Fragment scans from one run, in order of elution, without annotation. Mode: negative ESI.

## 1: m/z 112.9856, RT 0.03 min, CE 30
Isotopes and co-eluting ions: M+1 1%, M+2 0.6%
68.9464 100
68.9504 99
70.4434 44
79.2676 46
79.5498 53
80.0271 46
97.4387 83

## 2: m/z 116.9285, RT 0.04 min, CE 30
69.2098 100

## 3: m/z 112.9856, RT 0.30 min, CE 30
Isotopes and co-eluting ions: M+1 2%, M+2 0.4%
51.9172 88
66.9518 91
72.0006 96
72.9639 81
104.0575 91
106.0448 100

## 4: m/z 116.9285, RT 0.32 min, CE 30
92.9883 90
115.0337 100

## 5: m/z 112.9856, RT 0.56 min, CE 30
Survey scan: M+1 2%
54.9305 82
73.0865 88
74.0057 98
91.0484 100

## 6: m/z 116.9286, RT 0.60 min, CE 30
52.1656 90
56.4666 100
70.4044 97
80.8221 88
104.7201 87

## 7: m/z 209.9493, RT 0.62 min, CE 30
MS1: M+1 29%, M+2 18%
50.4259 17
61.9884 100
66.1791 16
69.6827 18
69.7665 27
69.8476 17
70.6102 17
96.5100 15
97.4400 27
115.5156 16
122.4426 15
152.5162 15
164.9442 46
169.2646 17
209.9489 54

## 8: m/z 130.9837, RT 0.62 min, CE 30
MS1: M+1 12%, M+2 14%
62.1712 56
62.6434 60
88.3606 54
97.4390 71
98.7833 57
102.9886 100

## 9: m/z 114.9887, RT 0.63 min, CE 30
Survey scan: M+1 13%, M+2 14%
62.8025 80
67.1743 75
70.6096 100
76.6950 79
92.7207 74
93.1163 90

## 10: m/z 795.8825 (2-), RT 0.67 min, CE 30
130.9835 29
132.9799 4
146.9602 4
158.9784 100
159.9798 15
160.9756 16
174.9560 23
244.9640 3
272.9587 87
273.9600 33
274.9573 33
275.9579 7
288.9364 38
289.9380 6
290.9348 5
304.9125 5
386.9394 14
387.9410 6
388.9367 8
402.9167 14
403.9178 6
404.9153 7
500.9202 11
501.9221 7
502.9195 11
503.9202 4
516.8985 6
517.9008 5
518.8962 6
630.8786 3
632.8776 4
1089.8198 4
1090.8199 4
1091.8297 3
1318.7561 3

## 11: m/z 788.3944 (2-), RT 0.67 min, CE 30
130.9834 31
132.9803 4
158.9784 100
159.9798 16
160.9751 9
174.9560 16
244.9633 4
272.9588 93
273.9600 28
274.9568 26
275.9587 3
288.9359 20
304.9129 4
386.9385 18
387.9406 12
388.9373 14
402.9156 8
418.8958 4
500.9186 11
501.9223 6
502.9201 11
503.9205 6
516.9006 5
616.8972 3

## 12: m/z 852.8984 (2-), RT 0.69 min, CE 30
130.9828 34
146.9606 11
158.9783 100
159.9793 20
174.9558 27
184.8992 11
185.3410 10
193.1401 10
245.5915 10
272.9585 81
273.9599 36
274.9557 17
288.9364 23
321.7522 13
402.9122 17
502.9118 12
573.4778 14

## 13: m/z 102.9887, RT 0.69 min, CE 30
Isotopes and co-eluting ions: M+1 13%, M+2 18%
66.8453 18
79.6843 21
97.4384 100

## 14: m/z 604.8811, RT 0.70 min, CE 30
110.1286 8
130.9837 11
133.0523 9
145.0978 12
146.9610 22
158.9785 48
159.9798 11
160.9760 26
174.9556 100
194.0423 10
222.0375 22
237.0343 8
259.0788 18
261.0763 11
272.9596 10
274.9585 20
275.0563 46
276.0604 10
281.8676 10
288.9356 17
322.1324 13
389.0354 48
390.0392 31
391.0360 39
507.8044 10
518.9847 9
588.6650 10

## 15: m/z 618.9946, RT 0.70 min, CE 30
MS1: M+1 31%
130.9833 20
158.9785 37
160.9774 23
174.9559 100
222.0375 65
223.0376 21
288.9363 60
290.9382 27
322.1374 42
394.3405 22
404.9174 23
405.0155 37

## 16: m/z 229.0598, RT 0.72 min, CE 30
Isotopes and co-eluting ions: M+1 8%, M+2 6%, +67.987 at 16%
132.9808 3
145.0980 100

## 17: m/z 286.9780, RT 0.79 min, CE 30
124.0072 100
124.9912 7

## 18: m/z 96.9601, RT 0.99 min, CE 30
78.9590 11
79.9573 5
96.9600 100

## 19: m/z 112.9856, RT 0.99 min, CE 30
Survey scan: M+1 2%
70.6126 100
91.0837 75
96.7293 72

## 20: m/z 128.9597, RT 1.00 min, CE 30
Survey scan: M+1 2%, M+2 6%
62.8816 92
78.4162 90
90.5852 100
97.4404 92
118.4047 97

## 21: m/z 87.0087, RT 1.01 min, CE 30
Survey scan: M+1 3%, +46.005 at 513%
53.0534 11
59.0132 14
70.0453 12
87.0087 100

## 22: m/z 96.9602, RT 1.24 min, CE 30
78.9590 45
79.9573 4
96.9600 100

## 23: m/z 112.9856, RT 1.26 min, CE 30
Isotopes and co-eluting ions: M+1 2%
77.4187 82
88.0605 100
96.7135 84

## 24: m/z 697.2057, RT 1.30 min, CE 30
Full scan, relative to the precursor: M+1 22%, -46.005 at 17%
108.0206 3
151.0261 100

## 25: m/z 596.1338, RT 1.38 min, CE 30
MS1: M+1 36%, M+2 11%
103.9203 9
180.0667 15
189.9961 15
231.7689 6
251.9971 6
279.0092 11
307.0027 12
325.0130 11
415.0596 100
416.0643 7
450.4071 8
468.1881 8
596.1349 57

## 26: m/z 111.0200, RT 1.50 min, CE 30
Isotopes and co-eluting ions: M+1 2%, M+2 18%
64.0848 100
100.8666 99

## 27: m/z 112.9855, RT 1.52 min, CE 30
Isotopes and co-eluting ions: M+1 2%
51.5615 66
63.9177 63
85.9104 71
97.4402 100
100.4300 69

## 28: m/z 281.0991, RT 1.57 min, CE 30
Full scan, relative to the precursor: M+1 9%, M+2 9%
61.9884 100
88.0402 4
133.0151 5
149.0470 14
150.0421 40
218.1045 4
254.0350 4

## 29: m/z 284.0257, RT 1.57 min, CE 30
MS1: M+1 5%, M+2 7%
61.9882 4
98.9567 22
114.0560 3
114.9515 19
130.0872 4
142.9465 30
210.0252 5
228.0355 12
238.0212 4
256.0306 100
257.0339 6
284.0264 3

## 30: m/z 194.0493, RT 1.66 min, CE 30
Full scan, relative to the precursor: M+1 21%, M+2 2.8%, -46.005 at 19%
65.0489 2
79.9574 12
80.9650 3
106.0843 2
106.9805 7
124.0071 2
130.0869 3
194.0492 100

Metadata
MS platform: Thermo Scientific Q Exactive Plus
